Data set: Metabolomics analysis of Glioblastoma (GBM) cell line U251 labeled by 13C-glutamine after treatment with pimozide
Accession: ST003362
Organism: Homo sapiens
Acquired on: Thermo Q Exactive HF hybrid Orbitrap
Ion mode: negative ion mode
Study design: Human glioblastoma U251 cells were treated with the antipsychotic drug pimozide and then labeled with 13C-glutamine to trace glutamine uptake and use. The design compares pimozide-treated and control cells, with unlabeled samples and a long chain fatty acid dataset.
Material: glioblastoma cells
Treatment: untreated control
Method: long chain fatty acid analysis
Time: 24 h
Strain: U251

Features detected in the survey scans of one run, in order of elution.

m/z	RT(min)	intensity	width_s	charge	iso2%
629.334	12.77	6.9e4	2	1	-
465.283	12.77	6.2e4	3	-	-
532.341	12.78	5.1e4	2	-	-
535.304	12.79	2.9e5	3	1	11
295.228	12.79	1.9e5	3	1	-
690.438	12.79	1.1e5	4	-	-
669.314	12.79	4.9e4	6	-	-
447.333	12.79	2.9e5	3	1	-
763.331	12.79	5.9e4	7	-	-
704.457	12.79	5.0e4	1	-	-
478.294	12.80	6.6e4	3	-	-
691.441	12.80	4.9e4	4	-	-
682.329	12.81	2.0e5	7	1	-
538.314	12.81	1.1e5	8	-	-
478.331	12.81	5.7e4	3	-	-
735.296	12.81	5.2e4	5	-	-
550.315	12.81	5.2e4	7	-	-
556.343	12.81	5.1e4	3	-	-
323.259	12.81	1.4e5	3	-	-
241.218	12.81	6.7e4	6	-	-
603.334	12.81	9.4e4	7	-	-
353.217	12.81	6.3e4	6	-	-
717.519	12.81	5.1e4	2	-	-
398.328	12.81	1.4e5	5	-	-
749.315	12.81	1.1e5	6	-	-
305.213	12.81	1.0e5	3	-	-
520.304	12.81	7.1e4	3	-	-
391.289	12.81	5.1e4	2	-	-
597.306	12.82	2.1e5	8	-	-
412.344	12.82	1.0e5	4	1	-
601.027	12.82	6.1e4	2	-	-
668.312	12.82	1.7e5	8	-	-
370.260	12.82	9.3e4	3	-	-
701.249	12.82	7.1e4	6	-	-
365.231	12.82	4.9e4	2	-	-
363.231	12.82	8.5e4	2	-	-
657.280	12.83	5.7e4	7	-	-
615.319	12.83	8.0e4	7	-	-
713.436	12.83	8.3e4	3	-	-
530.289	12.83	5.9e4	3	-	-
